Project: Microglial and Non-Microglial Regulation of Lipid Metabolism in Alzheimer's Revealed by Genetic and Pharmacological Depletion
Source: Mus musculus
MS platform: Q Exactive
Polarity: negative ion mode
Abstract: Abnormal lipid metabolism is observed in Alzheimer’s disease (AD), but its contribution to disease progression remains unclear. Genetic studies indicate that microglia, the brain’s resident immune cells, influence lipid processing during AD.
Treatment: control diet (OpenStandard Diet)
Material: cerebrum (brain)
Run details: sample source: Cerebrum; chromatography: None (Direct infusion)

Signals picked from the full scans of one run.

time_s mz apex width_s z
46 729.012 2.0e4 7 -
46 789.475 1.9e4 12 -
46 782.431 1.9e4 9 -
46 917.536 1.8e4 9 -
46 770.528 1.8e4 8 -
46 787.852 1.7e4 11 -
46 714.469 1.7e4 4 -
46 902.545 1.7e4 10 -
46 912.564 1.7e4 5 -
46 696.478 1.6e4 4 -
46 567.271 1.4e4 6 -
46 759.476 6.3e4 3 -
46 876.621 5.8e4 4 1
46 815.561 5.3e4 22 -
46 782.495 5.1e4 3 1
46 876.584 5.0e4 3 1
46 854.494 4.7e4 4 -
46 728.557 4.7e4 5 1
46 774.496 4.6e4 10 -
46 695.461 3.9e4 8 -
46 796.511 3.9e4 4 1
46 775.530 3.4e4 4 -
46 860.542 3.1e4 6 -
46 907.531 3.0e4 8 -
46 870.619 3.0e4 3 1
46 722.503 2.9e4 13 -
46 860.523 2.9e4 4 -
46 740.511 2.8e4 7 -
46 795.977 2.8e4 10 2
46 864.613 2.8e4 3 -
46 727.544 2.7e4 4 -
46 596.469 2.5e4 8 -
46 794.567 2.4e4 3 -
46 573.328 2.2e4 3 -
46 586.494 1.8e4 5 -
47 609.947 2.7e4 9 -
47 872.535 2.2e4 6 -
47 776.554 2.1e4 8 -
48 604.324 1.6e4 10 -
48 815.597 8.6e3 4 -
49 834.559 4.2e4 8 -
49 643.381 4.0e4 3 -
49 678.401 3.9e4 5 -
49 835.487 3.8e4 8 -
49 664.425 3.1e4 7 -
49 866.588 2.3e4 4 -
49 754.440 2.1e4 6 -
49 772.395 2.1e4 3 -
49 958.919 1.8e4 5 -
49 600.510 1.7e4 3 -
49 665.349 1.7e4 4 -
49 944.540 1.6e4 4 -
49 976.926 1.5e4 3 -
49 635.408 1.3e4 3 -
49 722.511 2.7e4 3 -
49 796.444 1.8e4 6 -
49 678.471 1.7e4 7 -
49 553.255 1.4e4 7 -
50 642.944 2.0e4 7 -
51 973.834 1.8e4 5 -
51 660.386 1.7e4 4 -
51 740.383 1.4e4 4 -
51 638.293 2.0e4 17 -
51 823.528 1.9e4 6 -
51 626.949 1.8e4 6 -
51 634.323 1.6e4 9 -
51 794.947 1.5e4 6 -
51 937.805 1.3e4 8 -
52 751.544 2.5e4 3 -
52 606.377 2.2e4 4 -
52 742.384 1.8e4 10 -
52 573.328 1.7e4 5 -
52 831.592 1.6e4 10 -
52 595.384 1.3e4 4 2
52 571.163 1.3e4 3 -
52 744.951 1.1e4 4 -
52 910.935 1.1e4 6 -
52 699.978 3.5e4 4 -
52 700.498 3.4e4 3 -
52 851.524 3.3e4 3 -
52 856.604 2.0e4 12 -
52 797.487 2.0e4 4 -
52 729.012 1.9e4 3 -
52 702.469 1.7e4 7 -
52 768.954 1.6e4 4 -
52 968.941 1.6e4 7 -
53 902.600 2.0e4 12 -
53 590.949 6.9e3 5 -
53 676.946 1.1e4 5 -
54 694.953 1.4e4 4 -
54 771.429 1.2e4 6 -
54 606.878 1.0e4 3 -
54 745.555 9.8e3 3 -
54 722.504 2.7e4 5 -
54 973.548 2.2e4 8 -
54 618.376 2.0e4 4 -
54 754.440 1.2e4 6 -
55 792.386 1.2e4 6 -
55 948.478 1.0e4 5 -
55 934.940 1.2e4 3 -
56 564.341 1.4e4 5 -
56 595.384 1.4e4 6 -
56 750.479 1.2e4 6 -
57 592.947 2.0e4 4 -
57 679.466 1.4e4 7 -
57 648.466 8.1e3 6 -
57 645.448 1.6e4 7 -
58 785.550 5.8e4 15 -
58 876.620 5.8e4 3 -
58 796.509 4.9e4 5 -
58 741.381 4.6e4 6 1
58 814.593 2.9e4 4 -
58 710.371 2.8e4 12 -
58 902.636 2.8e4 9 1
58 602.426 2.5e4 4 -
58 841.566 2.3e4 8 -
58 576.952 2.0e4 12 -
58 796.542 2.0e4 8 -
58 691.525 1.5e4 7 -
58 812.442 1.1e4 4 -
58 771.392 6.3e4 3 -
58 846.525 6.1e4 4 -
58 688.480 6.0e4 2 -
58 772.526 5.8e4 3 -
58 841.499 5.8e4 3 -
58 678.463 5.7e4 9 -
58 678.401 5.5e4 9 -
58 780.527 5.5e4 5 -
58 764.521 5.5e4 2 -
58 758.495 5.3e4 3 -
58 874.605 5.2e4 6 1
58 724.498 5.1e4 3 -
58 812.578 5.1e4 3 1
58 714.497 5.0e4 6 -
58 758.468 5.0e4 3 2
58 975.778 5.0e4 6 1
58 740.008 5.0e4 9 2
58 722.468 5.0e4 3 2
58 749.523 4.7e4 4 -
58 901.541 4.5e4 9 1
58 781.531 4.5e4 6 1
58 722.450 4.4e4 6 -
58 880.509 4.3e4 3 -
58 822.542 4.2e4 4 -
58 732.479 4.2e4 3 -
58 801.544 4.1e4 2 -
58 870.619 4.0e4 6 1
58 871.531 4.0e4 3 -
58 770.425 3.9e4 5 -
58 721.460 3.9e4 8 -
58 727.544 3.9e4 3 -
58 647.463 3.9e4 4 -
58 604.313 3.8e4 7 1
58 746.970 3.8e4 7 -
58 683.499 3.8e4 4 -
58 828.458 3.7e4 3 -
58 742.536 3.7e4 3 -
58 736.438 3.6e4 5 -
58 793.499 3.6e4 3 -
58 603.249 3.6e4 3 -
58 943.537 3.5e4 3 1
58 782.431 3.4e4 2 -
58 587.318 3.4e4 3 -
58 762.519 3.3e4 3 -
58 703.402 3.2e4 6 -
58 850.569 3.2e4 4 -
58 744.552 3.2e4 3 -
58 600.510 3.1e4 8 -
58 913.578 3.1e4 2 -
58 796.483 3.1e4 6 -
58 596.469 3.1e4 5 -
58 893.534 3.0e4 8 -
58 754.572 3.0e4 3 -
58 694.954 3.0e4 3 -
58 690.386 2.9e4 3 -
58 817.500 2.8e4 12 -
58 634.334 2.7e4 5 -
58 764.006 2.7e4 4 -
58 835.565 2.7e4 3 -
58 853.575 2.6e4 3 -
58 649.406 2.5e4 5 -
58 681.471 2.5e4 7 -
58 819.534 2.5e4 4 -
58 700.985 2.4e4 4 -
58 872.635 2.4e4 19 -
58 783.978 2.4e4 20 -
58 559.471 2.3e4 3 -
58 794.567 2.3e4 6 -
58 720.516 2.3e4 5 -
58 571.349 2.3e4 3 -
58 610.280 2.2e4 14 -
58 796.444 2.2e4 3 -
58 553.278 2.1e4 8 -
58 908.535 2.1e4 4 -
58 591.376 2.1e4 3 -
58 751.525 2.0e4 4 -
58 709.940 2.0e4 4 -
58 738.958 1.9e4 5 -
58 787.852 1.8e4 8 -
58 772.546 1.8e4 6 -
